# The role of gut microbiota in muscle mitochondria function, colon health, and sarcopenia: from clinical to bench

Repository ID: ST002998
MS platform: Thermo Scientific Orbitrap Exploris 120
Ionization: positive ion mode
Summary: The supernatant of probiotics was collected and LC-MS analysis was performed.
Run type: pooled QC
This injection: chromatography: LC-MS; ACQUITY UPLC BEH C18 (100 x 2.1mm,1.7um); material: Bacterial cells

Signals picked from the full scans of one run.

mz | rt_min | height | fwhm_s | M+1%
351.0 | 3.45 | 8.1e7 | 4 | 10
597.0 | 3.45 | 5.9e7 | 3 | 16
679.0 | 3.45 | 3.8e7 | 3 | 20
761.0 | 3.45 | 2.4e7 | 3 | 23
293.0 | 3.45 | 2.3e7 | 6 | -
539.0 | 3.45 | 1.9e7 | 3 | 13
621.0 | 3.45 | 1.7e7 | 3 | 15
843.0 | 3.45 | 1.6e7 | 3 | 25
227.0 | 3.45 | 1.6e7 | 7 | 5
375.0 | 3.45 | 1.5e7 | 5 | 8
703.0 | 3.45 | 1.5e7 | 3 | 16
457.0 | 3.45 | 1.5e7 | 5 | 12
785.0 | 3.45 | 1.1e7 | 3 | 19
925.0 | 3.45 | 8.6e6 | 3 | 35
867.0 | 3.45 | 7.4e6 | 3 | 22
574.0 | 3.46 | 8.1e6 | 3 | 14
164.0 | 3.47 | 3.0e7 | 4 | 4
328.0 | 3.47 | 1.7e7 | 3 | 8
492.0 | 3.47 | 8.5e6 | 3 | -
410.0 | 3.47 | 8.5e6 | 4 | -
129.0 | 3.49 | 1.3e7 | 9 | -
162.1 | 3.51 | 7.7e7 | 2 | 9
184.1 | 3.51 | 4.1e7 | 3 | 8
228.1 | 3.51 | 2.2e7 | 3 | 9
260.2 | 3.54 | 1.8e7 | 3 | -
274.2 | 3.55 | 3.1e7 | 3 | 10
146.1 | 3.55 | 2.2e7 | 3 | 5
288.2 | 3.56 | 1.5e7 | 5 | 13
283.1 | 3.56 | 8.8e6 | 5 | -
261.1 | 3.57 | 4.2e7 | 3 | 12
129.1 | 3.57 | 9.7e6 | 3 | -
166.1 | 3.59 | 6.2e7 | 3 | 6
188.0 | 3.59 | 3.3e7 | 3 | 5
176.1 | 3.59 | 1.1e7 | 4 | 8
319.2 | 3.59 | 8.5e6 | 3 | 10
604.3 | 3.59 | 7.4e6 | 6 | 30
244.1 | 3.60 | 4.3e7 | 3 | 10
213.1 | 3.61 | 8.5e6 | 7 | -
230.1 | 3.63 | 1.2e7 | 3 | -
755.4 | 3.63 | 8.1e6 | 3 | 42
217.1 | 3.66 | 2.1e7 | 3 | 10
477.2 | 3.66 | 1.1e7 | 3 | 23
162.1 | 3.66 | 9.9e6 | 6 | 7
260.2 | 3.67 | 2.9e7 | 4 | 12
455.2 | 3.67 | 2.5e7 | 3 | 21
104.1 | 3.67 | 2.1e7 | 3 | -
133.1 | 3.68 | 3.1e7 | 3 | 5
106.0 | 3.68 | 1.9e7 | 3 | -
203.1 | 3.68 | 1.7e7 | 3 | -
200.1 | 3.68 | 1.6e7 | 5 | 10
679.4 | 3.68 | 1.5e7 | 3 | 31
247.1 | 3.69 | 2.8e7 | 3 | 11
560.3 | 3.69 | 1.0e7 | 3 | 27
110.1 | 3.69 | 8.9e6 | 4 | -
270.2 | 3.70 | 1.7e7 | 4 | 12
389.2 | 3.70 | 1.0e7 | 3 | 21
246.2 | 3.73 | 5.8e7 | 3 | -
274.2 | 3.74 | 1.9e7 | 3 | 12
233.1 | 3.74 | 9.8e6 | 3 | -
446.2 | 3.77 | 6.8e7 | 3 | 21
748.4 | 3.77 | 4.1e7 | 4 | 40
258.1 | 3.77 | 1.7e7 | 3 | -
441.2 | 3.78 | 3.4e7 | 3 | 23
526.3 | 3.78 | 9.7e6 | 5 | 22
160.1 | 3.79 | 1.3e7 | 3 | -
344.2 | 3.79 | 1.3e7 | 7 | -
258.1 | 3.80 | 5.6e8 | 3 | 9
280.1 | 3.80 | 2.7e7 | 3 | 9
628.3 | 3.80 | 1.3e7 | 4 | 34
515.2 | 3.80 | 8.8e6 | 3 | -
641.8 | 3.81 | 7.4e6 | 4 | 33
286.1 | 3.82 | 3.4e7 | 3 | 11
360.1 | 3.82 | 1.1e7 | 5 | -
578.2 | 3.84 | 1.3e7 | 3 | 25
214.1 | 3.84 | 1.1e7 | 5 | -
365.1 | 3.84 | 9.9e6 | 7 | 15
746.4 | 3.85 | 1.4e7 | 4 | 39
361.2 | 3.85 | 1.1e7 | 3 | -
216.1 | 3.85 | 9.4e6 | 3 | 6
148.1 | 3.86 | 2.3e8 | 3 | 6
229.1 | 3.86 | 5.6e7 | 3 | 10
130.0 | 3.86 | 3.8e7 | 3 | 5
84.0 | 3.87 | 1.2e7 | 3 | -
102.1 | 3.87 | 1.0e7 | 3 | -
485.3 | 3.88 | 7.0e7 | 3 | 25
246.2 | 3.89 | 2.0e7 | 3 | 13
134.0 | 3.90 | 3.0e7 | 3 | 4
249.1 | 3.90 | 1.2e7 | 3 | 11
357.2 | 3.90 | 8.9e6 | 3 | -
201.1 | 3.90 | 8.6e6 | 3 | 8
525.3 | 3.91 | 8.9e7 | 4 | 29
320.1 | 3.91 | 9.1e6 | 3 | 15
383.2 | 3.92 | 7.8e6 | 5 | -
501.2 | 3.93 | 7.7e6 | 3 | 25
596.3 | 3.95 | 2.4e7 | 3 | 29
218.1 | 3.95 | 1.6e7 | 3 | -
276.2 | 3.96 | 1.0e7 | 3 | 9
258.1 | 3.97 | 5.9e7 | 3 | 12
568.8 | 3.97 | 2.3e7 | 3 | 22
219.1 | 3.97 | 2.1e7 | 3 | -
569.3 | 3.97 | 1.4e7 | 3 | 11
582.3 | 3.99 | 5.0e7 | 3 | 32
266.1 | 4.00 | 7.7e6 | 3 | 10
245.1 | 4.01 | 4.2e7 | 3 | -
706.3 | 4.01 | 8.8e6 | 3 | 34
199.1 | 4.02 | 1.4e7 | 6 | 10
389.2 | 4.04 | 2.0e7 | 3 | 18
246.2 | 4.05 | 3.8e7 | 4 | 9
576.3 | 4.06 | 3.2e7 | 4 | 21
576.8 | 4.06 | 1.8e7 | 4 | -
230.1 | 4.07 | 9.7e6 | 4 | -
286.1 | 4.08 | 7.9e6 | 3 | 26
653.4 | 4.09 | 8.8e6 | 3 | 30
248.2 | 4.09 | 7.7e6 | 3 | 9
258.1 | 4.13 | 7.8e6 | 3 | -
373.2 | 4.14 | 8.2e6 | 3 | 15
386.2 | 4.15 | 1.1e7 | 3 | 19
400.2 | 4.18 | 8.3e6 | 3 | 18
218.1 | 4.21 | 3.8e7 | 4 | 10
657.3 | 4.21 | 7.6e6 | 6 | 30
234.1 | 4.24 | 8.0e6 | 4 | 11
471.3 | 4.24 | 7.3e6 | 7 | 23
232.1 | 4.25 | 1.1e7 | 5 | 8
641.3 | 4.25 | 9.8e6 | 3 | 33
644.3 | 4.26 | 1.1e7 | 4 | 33
216.1 | 4.26 | 8.0e6 | 5 | 10
277.1 | 4.29 | 1.4e7 | 3 | 12
577.2 | 4.29 | 7.9e6 | 3 | 25
372.2 | 4.30 | 1.3e7 | 4 | 18
462.2 | 4.35 | 1.7e7 | 4 | 21
276.2 | 4.35 | 8.2e6 | 3 | -
432.2 | 4.35 | 7.5e6 | 3 | 19
597.3 | 4.35 | 7.3e6 | 3 | 32
519.2 | 4.37 | 8.0e6 | 3 | 22
247.1 | 4.38 | 1.2e7 | 4 | 10
577.8 | 4.39 | 1.2e7 | 4 | 23
341.7 | 4.41 | 9.1e6 | 3 | 8
337.2 | 4.45 | 9.5e6 | 9 | 13
631.3 | 4.46 | 7.4e6 | 3 | 21
553.3 | 4.50 | 2.9e7 | 4 | 19
553.8 | 4.50 | 1.8e7 | 4 | 7
675.3 | 4.51 | 1.5e7 | 3 | 35
391.2 | 4.54 | 9.2e6 | 3 | -
409.0 | 4.58 | 1.5e7 | 4 | 14
532.8 | 4.58 | 1.2e7 | 4 | 16
418.7 | 4.61 | 8.8e6 | 4 | 11
309.2 | 4.75 | 2.4e7 | 4 | 12
666.8 | 4.77 | 1.4e7 | 3 | 27
667.3 | 4.77 | 9.1e6 | 3 | 8
319.1 | 4.79 | 1.1e7 | 4 | 16
175.1 | 4.81 | 5.4e8 | 7 | 6
349.2 | 4.81 | 8.1e6 | 5 | 13
147.1 | 4.87 | 2.3e8 | 3 | 6
130.1 | 4.88 | 4.6e7 | 5 | 6
84.1 | 4.88 | 8.5e6 | 4 | 6
189.2 | 4.91 | 3.5e7 | 4 | 9
373.2 | 5.04 | 1.2e7 | 5 | 18
357.2 | 5.08 | 1.9e7 | 4 | 18
151.6 | 5.15 | 2.0e7 | 3 | 2
